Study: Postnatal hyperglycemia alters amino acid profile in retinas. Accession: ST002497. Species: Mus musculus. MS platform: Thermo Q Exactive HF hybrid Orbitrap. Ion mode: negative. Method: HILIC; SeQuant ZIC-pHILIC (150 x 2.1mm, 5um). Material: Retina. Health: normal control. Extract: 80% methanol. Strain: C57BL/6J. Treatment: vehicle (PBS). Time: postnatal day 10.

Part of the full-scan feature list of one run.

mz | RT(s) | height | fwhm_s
188.9384 | 852 | 2.3e4 | 27
229.0459 | 852 | 1.7e4 | 14
158.9429 | 853 | 1.1e5 | 27
338.0662 | 853 | 2.0e4 | 11
91.0054 | 853 | 1.5e4 | 26
172.9569 | 854 | 1.4e5 | 27
175.0238 | 854 | 6.0e4 | 39
270.9249 | 854 | 3.1e4 | 15
336.9994 | 854 | 2.0e4 | 12
281.0040 | 854 | 1.8e4 | 12
122.9663 | 856 | 2.7e4 | 33
166.9563 | 856 | 2.1e4 | 48
154.9462 | 856 | 1.8e4 | 23
173.9564 | 856 | 1.6e4 | 26
168.9802 | 857 | 6.8e4 | 14
235.9530 | 857 | 4.5e4 | 18
98.9655 | 857 | 2.9e4 | 33
298.0458 | 857 | 2.5e4 | 24
353.0041 | 859 | 7.9e4 | 12
132.8666 | 859 | 2.3e4 | 42
240.0299 | 859 | 2.2e4 | 12
187.0238 | 859 | 2.2e4 | 12
318.0938 | 859 | 2.1e4 | 15
174.0398 | 859 | 2.1e4 | 37
254.0148 | 860 | 3.9e4 | 18
163.0723 | 860 | 1.5e4 | 23
368.0765 | 861 | 2.0e4 | 15
166.0532 | 863 | 8.7e4 | 127
154.0610 | 863 | 8.0e4 | 22
132.0290 | 863 | 6.5e4 | 27
96.9853 | 863 | 2.4e4 | 16
165.0394 | 864 | 9.9e4 | 36
166.9740 | 867 | 5.3e4 | 15
93.0177 | 867 | 3.6e4 | 11
260.1248 | 867 | 2.7e4 | 15
254.9811 | 869 | 2.9e4 | 20
246.0613 | 871 | 1.4e5 | 12
588.0752 | 871 | 7.8e4 | 16
633.1269 | 871 | 4.7e4 | 16
714.2450 | 871 | 3.5e4 | 12
293.5335 | 871 | 2.7e4 | 13
228.0507 | 871 | 1.7e4 | 10
229.0459 | 872 | 3.5e4 | 11
306.0662 | 874 | 5.1e4 | 12
210.9715 | 874 | 4.5e4 | 14
304.0782 | 874 | 1.7e4 | 12
262.9528 | 875 | 5.6e4 | 12
397.0378 | 875 | 5.4e4 | 15
93.0177 | 875 | 4.0e4 | 10
302.1465 | 875 | 1.7e4 | 12
281.0146 | 876 | 4.4e4 | 15
91.0387 | 876 | 2.0e4 | 35
298.0363 | 876 | 2.0e4 | 30
96.9852 | 876 | 1.9e4 | 10
288.9492 | 877 | 4.5e4 | 12
313.0036 | 877 | 3.3e4 | 22
709.1110 | 877 | 1.8e4 | 20
96.9412 | 879 | 4.8e4 | 9
186.9639 | 879 | 3.7e4 | 10
273.0014 | 879 | 3.1e4 | 12
103.0024 | 879 | 2.8e4 | 12
274.1405 | 879 | 2.4e4 | 13
482.9611 | 879 | 2.2e4 | 25
314.0184 | 879 | 1.7e4 | 10
228.9204 | 879 | 1.6e4 | 8
298.0269 | 880 | 5.6e4 | 13
252.9142 | 880 | 5.2e4 | 9
348.9023 | 880 | 2.1e4 | 6
200.9854 | 880 | 1.7e4 | 12
271.9246 | 880 | 1.7e4 | 8
264.9420 | 880 | 1.7e4 | 5
96.9760 | 881 | 1.4e5 | 64
272.9140 | 881 | 5.0e4 | 9
370.9687 | 881 | 2.4e4 | 8
306.9973 | 881 | 2.1e4 | 8
302.9659 | 883 | 8.9e4 | 16
320.9765 | 883 | 2.9e4 | 12
286.9710 | 883 | 2.2e4 | 20
442.0166 | 885 | 1.4e5 | 20
94.9630 | 885 | 2.1e4 | 24
94.9962 | 885 | 2.0e4 | 18
93.0177 | 887 | 3.8e4 | 5
96.9404 | 887 | 3.3e4 | 9
91.0386 | 887 | 1.5e4 | 20
336.0156 | 888 | 7.4e4 | 18
539.9846 | 888 | 1.9e4 | 13
220.5040 | 888 | 1.6e4 | 12
554.1232 | 889 | 4.4e4 | 22
180.9415 | 889 | 3.7e4 | 24
179.8816 | 889 | 3.2e4 | 14
198.9180 | 889 | 2.8e4 | 13
316.8721 | 889 | 2.7e4 | 13
136.9513 | 889 | 2.2e4 | 14
135.0300 | 889 | 2.0e4 | 36
276.5573 | 889 | 2.0e4 | 13
120.9366 | 889 | 1.8e4 | 25
576.7573 | 889 | 1.6e4 | 13
259.8389 | 891 | 1.5e5 | 12
166.0532 | 891 | 7.8e4 | 16
218.9044 | 891 | 7.7e4 | 16
